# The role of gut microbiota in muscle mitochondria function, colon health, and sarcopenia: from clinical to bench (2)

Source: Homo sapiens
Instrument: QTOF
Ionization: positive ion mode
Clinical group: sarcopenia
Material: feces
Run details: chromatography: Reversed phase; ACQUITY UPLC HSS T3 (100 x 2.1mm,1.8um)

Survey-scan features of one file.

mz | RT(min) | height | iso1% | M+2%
105.070 | 3.81 | 3.3e2 | - | -
215.127 | 3.81 | 3.0e2 | - | -
335.223 | 3.82 | 6.5e2 | - | -
329.187 | 3.83 | 9.7e2 | - | -
337.167 | 3.83 | 8.9e2 | - | -
326.710 | 3.83 | 4.0e2 | - | -
69.994 | 3.84 | 3.5e2 | - | -
155.107 | 3.84 | 8.9e2 | - | -
237.110 | 3.84 | 8.8e2 | - | -
141.091 | 3.84 | 4.4e2 | - | -
77.039 | 3.84 | 2.8e2 | - | -
81.070 | 3.85 | 7.9e2 | - | -
509.269 | 3.85 | 4.1e2 | - | -
137.097 | 3.85 | 3.5e2 | - | -
203.143 | 3.86 | 6.9e2 | - | -
379.712 | 3.86 | 5.4e2 | - | -
385.220 | 3.86 | 5.1e2 | - | -
163.112 | 3.86 | 3.5e2 | - | -
157.974 | 3.86 | 3.3e2 | - | -
241.144 | 3.87 | 1.0e3 | - | -
325.162 | 3.87 | 1.0e3 | - | -
119.086 | 3.87 | 8.2e2 | - | -
159.117 | 3.87 | 7.9e2 | - | -
267.158 | 3.87 | 6.0e2 | - | -
249.149 | 3.87 | 6.0e2 | - | -
221.154 | 3.87 | 5.5e2 | - | -
115.076 | 3.87 | 5.5e2 | - | -
377.232 | 3.87 | 4.7e2 | - | -
382.189 | 3.87 | 3.7e2 | - | -
269.141 | 3.88 | 1.1e3 | - | -
291.125 | 3.88 | 7.6e2 | - | -
172.134 | 3.88 | 5.2e2 | - | -
81.033 | 3.88 | 4.7e2 | - | -
194.115 | 3.88 | 3.4e2 | - | -
566.425 | 3.88 | 6.0e2 | - | -
350.232 | 3.88 | 5.4e2 | - | -
192.142 | 3.88 | 3.5e2 | - | -
588.407 | 3.88 | 3.5e2 | - | -
151.075 | 3.88 | 3.5e2 | - | -
105.070 | 3.88 | 2.4e2 | - | -
283.153 | 3.89 | 6.3e2 | - | -
259.939 | 3.90 | 3.2e2 | - | -
240.987 | 3.90 | 3.1e2 | - | -
362.191 | 3.91 | 1.2e3 | - | -
382.222 | 3.91 | 1.1e3 | - | -
717.365 | 3.91 | 1.0e3 | - | -
259.201 | 3.91 | 7.7e2 | - | -
400.232 | 3.91 | 5.7e2 | - | -
297.131 | 3.91 | 5.3e2 | - | -
401.206 | 3.91 | 3.1e2 | - | -
348.722 | 3.92 | 8.1e2 | - | -
351.200 | 3.92 | 7.5e2 | - | -
323.146 | 3.92 | 5.5e2 | - | -
137.060 | 3.93 | 3.4e2 | - | -
359.156 | 3.93 | 3.2e2 | - | -
357.145 | 3.93 | 5.8e2 | - | -
183.138 | 3.93 | 5.6e2 | - | -
107.086 | 3.93 | 4.7e2 | - | -
199.094 | 3.93 | 2.8e2 | - | -
378.183 | 3.93 | 2.7e2 | - | -
399.246 | 3.94 | 8.3e2 | - | -
125.096 | 3.94 | 6.9e2 | - | -
339.178 | 3.94 | 5.4e2 | - | -
370.066 | 3.94 | 3.0e2 | - | -
299.147 | 3.94 | 3.0e2 | - | -
111.080 | 3.94 | 2.8e2 | - | -
285.132 | 3.94 | 2.5e2 | - | -
99.044 | 3.95 | 8.4e2 | - | -
785.411 | 3.95 | 8.0e2 | - | -
124.112 | 3.95 | 7.4e2 | - | -
401.724 | 3.95 | 7.2e2 | - | -
113.096 | 3.95 | 3.9e2 | - | -
255.121 | 3.95 | 3.5e2 | - | -
213.185 | 3.96 | 1.1e3 | - | -
177.164 | 3.96 | 8.3e2 | - | -
85.065 | 3.96 | 5.1e2 | - | -
195.174 | 3.96 | 5.0e2 | - | -
71.050 | 3.96 | 4.1e2 | - | -
99.081 | 3.96 | 3.4e2 | - | -
271.154 | 3.98 | 4.1e2 | - | -
335.147 | 3.98 | 3.6e2 | - | -
141.091 | 3.98 | 3.5e2 | - | -
358.270 | 3.98 | 3.0e2 | - | -
381.189 | 3.98 | 2.9e2 | - | -
139.075 | 3.98 | 2.8e2 | - | -
381.727 | 3.98 | 1.3e3 | 35 | -
311.142 | 3.98 | 5.4e2 | - | -
97.065 | 3.98 | 4.3e2 | - | -
373.213 | 3.98 | 3.1e2 | - | -
518.316 | 3.98 | 3.0e2 | - | -
379.249 | 3.99 | 1.3e3 | 33 | -
384.204 | 3.99 | 6.7e2 | - | -
761.390 | 3.99 | 3.7e2 | - | -
207.138 | 3.99 | 3.1e2 | - | -
155.070 | 3.99 | 3.0e2 | - | -
202.050 | 4.00 | 1.2e3 | - | -
297.168 | 4.00 | 6.5e2 | - | -
307.165 | 4.00 | 6.4e2 | - | -
237.060 | 4.00 | 5.7e2 | - | -
370.736 | 4.00 | 4.8e2 | - | -
329.147 | 4.01 | 5.0e2 | - | -
196.033 | 4.01 | 3.8e2 | - | -
151.074 | 4.01 | 3.7e2 | - | -
270.172 | 4.02 | 6.7e2 | - | -
79.055 | 4.02 | 5.2e2 | - | -
278.036 | 4.02 | 5.0e2 | - | -
319.162 | 4.02 | 4.5e2 | - | -
163.112 | 4.02 | 3.9e2 | - | -
258.170 | 4.02 | 3.9e2 | - | -
299.146 | 4.02 | 3.8e2 | - | -
274.166 | 4.02 | 3.0e2 | - | -
219.137 | 4.02 | 2.7e2 | - | -
309.167 | 4.02 | 2.6e2 | - | -
273.167 | 4.03 | 1.0e3 | - | -
824.482 | 4.03 | 9.5e2 | 39 | -
310.163 | 4.03 | 8.1e2 | - | -
281.175 | 4.03 | 7.6e2 | - | -
394.213 | 4.03 | 7.3e2 | - | -
288.181 | 4.03 | 6.6e2 | - | -
421.260 | 4.03 | 5.8e2 | - | -
423.737 | 4.03 | 4.7e2 | - | -
269.137 | 4.03 | 4.3e2 | - | -
540.330 | 4.03 | 3.2e2 | - | -
121.102 | 4.03 | 3.2e2 | - | -
280.152 | 4.03 | 3.1e2 | - | -
363.177 | 4.03 | 2.9e2 | - | -
199.133 | 4.03 | 6.7e2 | - | -
325.161 | 4.03 | 2.7e2 | - | -
403.740 | 4.06 | 1.1e3 | - | -
401.262 | 4.06 | 8.8e2 | 48 | -
261.148 | 4.06 | 2.6e2 | - | -
176.070 | 4.07 | 9.8e2 | - | -
789.443 | 4.07 | 7.1e2 | - | -
244.028 | 4.07 | 7.0e2 | - | -
208.060 | 4.07 | 4.8e2 | - | -
162.055 | 4.07 | 4.7e2 | - | -
385.219 | 4.07 | 4.3e2 | - | -
367.127 | 4.07 | 4.2e2 | - | -
365.113 | 4.07 | 4.0e2 | - | -
349.117 | 4.08 | 1.2e3 | 38 | -
333.123 | 4.08 | 7.4e2 | - | -
361.118 | 4.08 | 7.2e2 | - | -
307.108 | 4.08 | 6.5e2 | - | -
134.060 | 4.08 | 5.9e2 | - | -
158.060 | 4.08 | 5.6e2 | - | -
118.066 | 4.08 | 5.5e2 | - | -
206.081 | 4.08 | 5.3e2 | - | -
292.119 | 4.08 | 5.1e2 | - | -
351.136 | 4.08 | 3.5e2 | - | -
275.118 | 4.08 | 1.0e3 | - | -
263.121 | 4.08 | 5.2e2 | - | -
77.039 | 4.08 | 5.0e2 | - | -
91.055 | 4.08 | 4.9e2 | - | -
564.820 | 4.08 | 4.1e2 | - | -
285.055 | 4.08 | 3.7e2 | - | -
445.750 | 4.09 | 5.7e2 | - | -
562.342 | 4.09 | 5.4e2 | - | -
375.129 | 4.09 | 5.0e2 | - | -
868.508 | 4.09 | 4.9e2 | - | -
443.272 | 4.10 | 5.3e2 | - | -
109.101 | 4.12 | 8.5e2 | - | -
227.113 | 4.12 | 7.2e2 | - | -
475.290 | 4.12 | 7.1e2 | - | -
246.065 | 4.12 | 5.8e2 | - | -
586.833 | 4.13 | 5.3e2 | - | -
285.132 | 4.13 | 3.5e2 | - | -
100.076 | 4.13 | 3.0e2 | - | -
828.513 | 4.13 | 8.3e2 | - | -
423.275 | 4.13 | 6.8e2 | - | -
584.355 | 4.13 | 5.4e2 | - | -
265.107 | 4.13 | 3.1e2 | - | -
164.071 | 4.14 | 1.1e3 | - | -
425.753 | 4.14 | 6.5e2 | - | -
338.178 | 4.14 | 4.5e2 | - | -
276.180 | 4.14 | 3.8e2 | - | -
381.187 | 4.14 | 2.9e2 | - | -
71.953 | 4.15 | 3.1e2 | - | -
363.177 | 4.15 | 3.0e2 | - | -
279.158 | 4.16 | 6.6e2 | - | -
491.261 | 4.16 | 4.0e2 | - | -
253.105 | 4.16 | 3.4e2 | - | -
253.143 | 4.17 | 9.4e2 | - | -
102.969 | 4.17 | 4.6e2 | - | -
314.196 | 4.17 | 3.5e2 | - | -
271.154 | 4.17 | 2.7e2 | - | -
383.203 | 4.17 | 2.2e2 | - | -
181.122 | 4.18 | 1.3e3 | - | -
284.197 | 4.18 | 8.5e2 | - | -
239.088 | 4.18 | 3.7e2 | - | -
97.065 | 4.18 | 3.4e2 | - | -
261.148 | 4.18 | 2.6e2 | - | -
255.159 | 4.18 | 7.7e2 | - | -
608.846 | 4.18 | 6.5e2 | 57 | -
606.369 | 4.18 | 5.6e2 | - | -
213.148 | 4.18 | 4.4e2 | - | -
255.121 | 4.18 | 3.8e2 | - | -
288.180 | 4.18 | 3.7e2 | - | -
151.075 | 4.18 | 3.6e2 | - | -
141.040 | 4.18 | 3.5e2 | - | -
217.106 | 4.18 | 2.6e2 | - | -
